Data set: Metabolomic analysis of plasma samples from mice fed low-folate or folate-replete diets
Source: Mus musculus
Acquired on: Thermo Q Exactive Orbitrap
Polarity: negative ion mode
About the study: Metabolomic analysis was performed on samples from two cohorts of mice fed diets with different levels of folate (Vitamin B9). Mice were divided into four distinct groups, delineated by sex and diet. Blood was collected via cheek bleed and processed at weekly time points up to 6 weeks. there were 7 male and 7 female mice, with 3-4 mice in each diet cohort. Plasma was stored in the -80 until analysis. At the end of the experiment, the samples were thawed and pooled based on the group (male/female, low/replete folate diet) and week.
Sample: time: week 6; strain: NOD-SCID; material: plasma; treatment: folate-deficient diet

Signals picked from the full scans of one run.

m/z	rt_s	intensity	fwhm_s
367.359	98	7.6e4	9
727.522	98	7.5e4	9
785.595	98	6.6e4	12
805.563	98	6.1e4	8
763.518	100	2.4e5	20
790.545	100	2.0e5	16
250.195	100	1.6e5	20
740.526	100	1.5e5	17
287.231	100	1.5e5	19
355.265	100	1.5e5	13
90.952	100	1.5e5	23
750.550	100	1.4e5	17
832.576	100	1.4e5	27
236.179	100	1.4e5	13
761.551	100	1.3e5	24
722.518	100	1.3e5	23
295.265	100	1.1e5	17
571.168	100	7.3e4	10
728.527	100	6.7e4	13
91.289	100	6.4e4	34
365.344	100	6.2e4	10
333.281	100	6.1e4	10
238.195	100	5.4e4	13
473.365	101	2.7e5	16
501.396	101	2.7e5	16
725.515	101	1.9e5	30
309.175	101	1.8e5	17
794.560	101	1.6e5	28
224.179	101	1.5e5	16
471.349	101	1.4e5	17
695.471	101	1.4e5	15
503.412	101	1.4e5	16
723.498	101	1.3e5	25
519.406	101	1.1e5	15
297.281	101	9.9e4	17
329.192	101	9.7e4	28
93.845	101	9.7e4	27
94.180	101	8.1e4	13
444.321	101	7.9e4	13
288.741	101	7.5e4	9
313.079	101	7.2e4	8
79.957	101	5.9e4	22
533.386	101	5.9e4	8
433.334	101	5.3e4	7
742.543	102	2.6e5	18
255.247	102	2.3e5	5
767.549	102	2.1e5	22
780.560	102	1.6e5	29
765.532	102	1.4e5	14
758.575	102	1.2e5	13
298.247	102	9.8e4	9
357.281	102	8.3e4	10
715.516	102	7.7e4	15
300.940	102	7.4e4	6
397.228	102	6.8e4	10
535.401	102	6.5e4	14
778.580	102	5.4e4	10
507.274	103	2.6e5	16
209.155	103	1.9e5	15
205.160	103	1.8e5	23
94.069	103	1.7e5	25
726.515	103	1.7e5	21
673.485	103	1.5e5	24
353.201	103	1.4e5	12
91.178	103	1.3e5	28
836.548	103	1.1e5	19
256.231	103	9.9e4	14
465.360	103	8.3e4	14
802.567	103	8.2e4	12
258.192	103	7.6e4	10
321.245	103	7.4e4	10
467.376	103	6.3e4	14
70.314	103	5.8e4	6
447.135	104	2.6e5	12
463.344	104	2.6e5	12
269.213	104	2.5e5	14
222.163	104	2.5e5	12
251.202	104	2.4e5	14
419.318	104	2.4e5	16
421.334	104	2.0e5	16
700.505	104	1.6e5	32
390.241	104	1.4e5	13
308.297	104	1.2e5	20
264.161	104	1.2e5	32
393.302	104	1.1e5	15
897.608	104	9.6e4	22
517.391	104	9.4e4	16
611.380	104	9.2e4	23
489.359	104	5.8e4	5
196.985	105	2.5e5	10
443.318	105	2.5e5	17
449.365	105	2.4e5	16
319.229	105	2.2e5	14
125.900	105	2.1e5	5
603.465	105	1.5e5	14
672.472	105	1.5e5	30
784.591	105	1.4e5	17
743.547	105	1.3e5	27
509.290	105	1.1e5	14
415.287	105	1.1e5	17
